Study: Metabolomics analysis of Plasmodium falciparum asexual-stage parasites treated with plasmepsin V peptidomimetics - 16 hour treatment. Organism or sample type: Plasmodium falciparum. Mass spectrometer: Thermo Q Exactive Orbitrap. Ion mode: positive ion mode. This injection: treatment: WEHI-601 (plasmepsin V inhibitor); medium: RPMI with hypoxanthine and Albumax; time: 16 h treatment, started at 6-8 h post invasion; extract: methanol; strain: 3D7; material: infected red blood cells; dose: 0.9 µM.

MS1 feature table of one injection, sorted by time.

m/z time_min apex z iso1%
128.936 0.12 3.5e4 - -
801.311 0.13 4.9e4 - -
749.800 0.15 3.2e4 - -
1011.766 0.18 4.8e4 - -
340.190 0.21 7.0e4 - -
227.138 0.21 4.6e4 - -
128.937 0.21 3.9e4 - -
698.788 0.23 4.5e4 - -
340.339 0.25 5.8e4 - -
227.219 0.25 4.4e4 - -
728.321 0.26 3.4e4 - -
581.836 0.30 4.4e4 - -
928.755 0.30 3.5e4 - -
720.772 0.31 3.8e4 - -
1012.737 0.33 3.5e4 - -
759.319 0.36 3.7e4 2 96
1262.708 0.41 4.2e4 - -
928.755 0.41 3.6e4 - -
1095.743 0.42 3.4e4 - -
927.781 0.46 3.6e4 - -
717.830 0.47 4.0e4 - -
128.968 0.49 3.7e4 - -
227.199 0.54 4.4e4 - -
340.192 0.57 5.3e4 - -
843.301 0.57 5.2e4 - -
227.138 0.57 5.0e4 - -
128.972 0.57 4.6e4 - -
340.179 0.59 6.0e4 - -
227.132 0.59 4.5e4 - -
453.220 0.59 4.3e4 - -
128.935 0.59 4.0e4 - -
340.315 0.59 3.7e4 - -
453.449 0.60 4.4e4 - -
340.203 0.60 4.3e4 - -
227.213 0.62 4.5e4 - -
675.337 0.62 3.9e4 - -
475.873 0.65 4.2e4 - -
340.293 0.67 3.7e4 - -
340.189 0.68 5.1e4 - -
453.237 0.68 3.7e4 - -
128.938 0.68 3.2e4 - -
1200.715 0.70 4.0e4 - -
1180.701 0.72 3.5e4 - -
717.830 0.73 4.2e4 - -
340.180 0.73 3.7e4 2 35
343.305 0.77 5.8e4 - -
453.410 0.78 5.3e4 - -
874.300 0.80 4.2e4 - -
875.772 0.80 3.2e4 - -
801.311 0.81 5.3e4 - -
227.199 0.81 4.8e4 - -
1116.736 0.83 5.1e4 - -
340.191 0.83 4.9e4 - -
340.339 0.83 4.7e4 - -
227.219 0.83 3.3e4 - -
706.338 0.88 3.9e4 - -
1262.710 0.88 3.7e4 - -
832.311 0.89 3.8e4 2 62
790.820 0.91 4.0e4 - -
928.753 0.91 3.6e4 - -
623.828 0.94 3.4e4 - -
342.265 1.01 4.5e4 - -
1125.747 1.01 4.4e4 - -
1231.710 1.01 3.7e4 - -
207.124 1.03 4.7e4 - -
422.891 1.03 3.5e4 - -
497.855 1.07 4.3e4 - -
1190.220 1.07 3.2e4 - -
340.315 1.09 3.6e4 - -
231.185 1.09 3.2e4 - -
227.152 1.11 4.8e4 - -
1116.729 1.12 5.4e4 - -
130.958 1.12 4.1e4 - -
864.784 1.14 4.9e4 - -
128.936 1.14 4.0e4 - -
1242.701 1.15 3.9e4 - -
927.285 1.20 5.9e4 - -
422.891 1.20 3.4e4 - -
340.191 1.25 9.2e4 2 42
340.340 1.25 7.7e4 - -
227.137 1.25 7.3e4 - -
453.238 1.25 6.5e4 - -
1083.756 1.25 6.2e4 - -
128.937 1.25 6.0e4 - -
453.467 1.25 5.6e4 - -
227.219 1.25 5.5e4 - -
128.973 1.25 4.8e4 - -
340.315 1.25 3.5e4 - -
602.348 1.25 3.4e4 - -
581.836 1.27 4.0e4 - -
833.781 1.27 3.5e4 - -
791.792 1.27 3.3e4 - -
365.205 1.27 3.2e4 - -
698.790 1.30 5.7e4 - -
885.293 1.30 4.6e4 - -
466.844 1.32 6.2e4 - -
528.855 1.32 3.6e4 - -
1242.699 1.33 4.1e4 - -
475.873 1.35 4.5e4 - -
780.800 1.38 5.0e4 - -
717.329 1.38 4.2e4 - -
592.800 1.40 6.0e4 - -
452.359 1.40 4.1e4 - -
1022.256 1.40 3.3e4 - -
759.320 1.41 4.7e4 - -
185.042 1.41 4.4e4 - -
499.828 1.41 3.5e4 - -
843.800 1.43 4.0e4 - -
241.154 1.43 3.6e4 - -
352.754 1.43 3.5e4 - -
188.032 1.43 3.3e4 - -
592.832 1.44 4.7e4 - -
342.265 1.48 3.7e4 - -
495.882 1.48 3.7e4 - -
801.310 1.49 5.4e4 - -
226.180 1.49 3.3e4 - -
340.186 1.53 6.8e4 2 37
128.936 1.53 5.0e4 - -
340.315 1.53 4.2e4 - -
340.343 1.53 3.9e4 - -
1012.739 1.53 3.7e4 - -
300.203 1.53 3.3e4 - -
1011.766 1.54 4.0e4 - -
633.347 1.54 3.9e4 - -
497.856 1.56 4.7e4 - -
539.847 1.62 3.7e4 - -
1178.731 1.64 5.9e4 2 72
163.133 1.64 3.7e4 - -
340.293 1.65 3.2e4 - -
340.326 1.67 7.0e4 - -
340.179 1.67 6.7e4 - -
227.212 1.67 5.3e4 - -
453.222 1.67 5.2e4 - -
128.969 1.67 4.9e4 - -
928.755 1.70 3.9e4 - -
980.265 1.73 3.2e4 - -
790.321 1.75 4.5e4 - -
1096.721 1.75 3.6e4 - -
832.312 1.77 4.2e4 - -
235.921 1.77 4.0e4 - -
453.409 1.78 4.6e4 - -
158.154 1.82 4.6e4 - -
696.817 1.83 5.0e4 - -
340.190 1.83 4.7e4 - -
340.339 1.83 4.0e4 - -
1116.735 1.83 3.8e4 - -
833.783 1.83 3.6e4 - -
195.065 1.85 3.6e4 - -
780.800 1.86 4.6e4 - -
227.152 1.86 4.0e4 - -
539.847 1.86 3.8e4 - -
1147.728 1.88 4.2e4 - -
1190.219 1.88 3.4e4 - -
703.497 1.91 5.3e4 - -
244.263 1.91 3.9e4 - -
528.855 1.91 3.4e4 - -
790.820 1.93 3.6e4 - -
227.199 1.94 5.0e4 - -
1095.744 1.98 3.7e4 - -
658.773 1.99 9.9e4 - -
1011.268 1.99 4.4e4 - -
1242.704 1.99 4.2e4 - -
698.542 1.99 3.3e4 - -
348.772 2.04 4.6e4 - -
1083.753 2.04 4.0e4 - -
927.284 2.09 4.2e4 - -
1116.732 2.11 4.7e4 - -
342.265 2.11 3.8e4 - -
227.219 2.14 3.5e4 - -
885.291 2.15 3.8e4 - -
664.347 2.15 3.8e4 - -
1167.734 2.15 3.6e4 - -
340.326 2.17 5.3e4 - -
227.152 2.17 4.1e4 - -
1095.246 2.17 3.9e4 - -
1273.700 2.18 4.5e4 - -
1179.728 2.18 3.5e4 - -
444.874 2.18 3.2e4 - -
329.005 2.20 4.5e4 - -
760.792 2.22 5.8e4 - -
495.882 2.23 5.4e4 - -
227.138 2.23 4.3e4 - -
435.855 2.23 4.2e4 - -
340.315 2.23 3.3e4 - -
696.817 2.25 5.4e4 - -
464.835 2.26 3.8e4 - -
1012.738 2.30 3.2e4 - -
665.817 2.31 4.2e4 - -
340.338 2.33 4.6e4 - -
874.301 2.33 3.5e4 - -
539.847 2.35 4.3e4 - -
193.142 2.35 3.3e4 - -
199.169 2.36 4.4e4 - -
185.042 2.36 4.1e4 - -
801.812 2.38 5.3e4 - -
717.329 2.38 5.2e4 2 93
227.213 2.38 5.1e4 - -
340.203 2.38 3.5e4 - -
188.032 2.38 3.2e4 - -
1158.719 2.39 5.6e4 - -
